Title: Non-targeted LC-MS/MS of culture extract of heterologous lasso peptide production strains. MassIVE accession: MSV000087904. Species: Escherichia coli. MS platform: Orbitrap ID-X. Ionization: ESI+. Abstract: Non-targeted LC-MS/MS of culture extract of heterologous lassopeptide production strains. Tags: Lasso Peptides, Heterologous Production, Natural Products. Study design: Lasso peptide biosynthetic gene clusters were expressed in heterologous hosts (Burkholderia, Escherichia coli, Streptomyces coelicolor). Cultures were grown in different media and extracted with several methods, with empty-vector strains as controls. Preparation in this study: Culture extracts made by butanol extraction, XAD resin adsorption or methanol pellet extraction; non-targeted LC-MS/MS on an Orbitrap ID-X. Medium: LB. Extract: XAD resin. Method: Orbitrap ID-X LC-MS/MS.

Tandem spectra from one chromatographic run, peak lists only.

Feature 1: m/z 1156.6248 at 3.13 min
masses: [130.050, 147.076, 169.134, 183.149, 197.129, 211.144, 227.103, 233.129, 244.129, 261.124, 310.213, 326.172, 343.198, 360.192, 489.234, 553.334, 604.298, 829.427]
heights: [3, 10, 4, 8, 3, 8, 7, 4, 93, 4, 4, 4, 5, 2, 9, 100, 25, 2]

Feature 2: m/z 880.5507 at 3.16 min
masses: [130.050, 147.077, 183.150, 211.145, 227.103, 244.130, 310.213, 343.198, 553.335]
heights: [3, 11, 9, 10, 4, 100, 4, 5, 85]

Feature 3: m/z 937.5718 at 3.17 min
masses: [130.050, 147.076, 183.150, 211.144, 227.103, 244.130, 310.213, 343.198, 440.251, 553.335]
heights: [3, 11, 8, 10, 4, 100, 4, 6, 2, 93]

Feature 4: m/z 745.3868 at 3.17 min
masses: [115.089, 129.105, 143.121, 198.129, 200.108, 201.092, 217.139, 218.119, 226.097, 226.124, 233.135, 244.137, 244.172, 261.130, 268.173, 298.148, 315.109, 315.129, 315.175, 344.191, 478.243, 486.248, 575.298, 682.375]
heights: [6, 2, 3, 6, 8, 6, 7, 7, 3, 33, 17, 4, 9, 9, 3, 11, 3, 8, 100, 2, 4, 2, 36, 5]

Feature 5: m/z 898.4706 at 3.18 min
masses: [166.053, 181.097, 199.108, 208.108, 226.119, 244.129, 265.122, 268.166, 276.171, 278.150, 296.161, 321.192, 322.176, 339.203, 367.234, 391.235, 395.230, 399.225, 463.222, 496.276, 542.263, 560.274, 599.319, 617.329, 698.386, 816.459, 880.457, 898.468]
heights: [7, 8, 6, 12, 6, 10, 6, 6, 10, 18, 14, 7, 12, 10, 14, 8, 10, 7, 10, 50, 9, 100, 12, 7, 14, 10, 14, 37]

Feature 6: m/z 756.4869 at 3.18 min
masses: [86.096, 169.134, 183.149, 197.129, 211.144, 215.139, 229.155, 244.129, 274.140, 328.223, 429.270, 586.324]
heights: [3, 12, 11, 10, 9, 20, 77, 8, 2, 100, 7, 3]

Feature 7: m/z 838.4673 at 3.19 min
masses: [173.129, 181.097, 199.108, 208.109, 209.093, 213.124, 226.119, 244.130, 268.167, 276.172, 278.151, 280.167, 296.161, 321.193, 322.177, 339.204, 367.235, 391.236, 395.231, 403.220, 419.231, 482.262, 500.272, 599.320, 617.330, 698.388, 820.456, 838.464]
heights: [5, 8, 6, 14, 5, 8, 6, 7, 6, 10, 16, 5, 14, 7, 12, 12, 6, 8, 9, 12, 5, 6, 100, 12, 5, 11, 17, 29]

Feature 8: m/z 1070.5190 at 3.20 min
masses: [104.053, 181.097, 189.123, 199.108, 209.092, 215.139, 217.137, 218.140, 228.134, 229.119, 244.129, 245.132, 320.164, 340.132, 341.136, 358.143, 425.222, 426.225, 453.216, 454.219, 463.255, 475.254, 493.265, 528.247, 529.262, 530.222, 546.258, 547.256]
heights: [14, 9, 14, 8, 9, 9, 41, 10, 7, 6, 20, 9, 11, 57, 29, 6, 28, 21, 16, 12, 17, 6, 11, 9, 10, 6, 54, 100]

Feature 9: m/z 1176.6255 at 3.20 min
masses: [180.113, 181.097, 183.149, 208.108, 209.092, 211.144, 217.118, 226.119, 244.129, 244.165, 276.171, 296.160, 314.171, 321.192, 322.176, 339.203, 391.235, 419.230, 427.256, 436.256, 617.329, 634.356, 635.341, 652.366, 682.356, 746.354, 747.360, 748.358]
heights: [2, 2, 4, 11, 3, 3, 23, 4, 4, 2, 5, 4, 94, 7, 10, 13, 3, 4, 8, 2, 4, 36, 5, 100, 3, 7, 2, 2]

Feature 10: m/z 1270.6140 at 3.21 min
masses: [129.102, 147.113, 217.134, 226.156, 244.166, 259.075, 356.128, 475.202, 488.287, 682.356, 746.354]
heights: [3, 3, 17, 6, 24, 4, 2, 2, 4, 33, 100]

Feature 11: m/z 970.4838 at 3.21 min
masses: [127.086, 155.081, 186.124, 187.071, 197.129, 229.118, 243.134, 244.093, 256.129, 284.124, 300.156, 351.203, 369.213, 383.193, 397.209, 468.281, 478.266, 496.276, 497.235, 593.293, 610.319, 625.318, 709.386, 739.360, 740.344, 757.370, 838.428, 970.484]
heights: [4, 20, 10, 4, 4, 4, 4, 5, 11, 100, 6, 4, 31, 4, 56, 10, 4, 25, 4, 4, 15, 17, 14, 4, 7, 87, 8, 23]

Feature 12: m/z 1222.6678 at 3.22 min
masses: [171.113, 183.149, 199.108, 211.144, 215.139, 217.118, 244.129, 268.166, 294.182, 312.192, 314.171, 315.175, 318.166, 365.218, 381.250, 383.230, 454.302, 464.287, 482.297, 483.300, 510.291, 524.307, 525.309, 528.302, 529.304, 698.406, 699.408, 838.458]
heights: [9, 52, 7, 38, 9, 81, 10, 19, 25, 100, 56, 18, 41, 9, 8, 23, 8, 10, 83, 10, 11, 17, 14, 100, 11, 75, 9, 6]
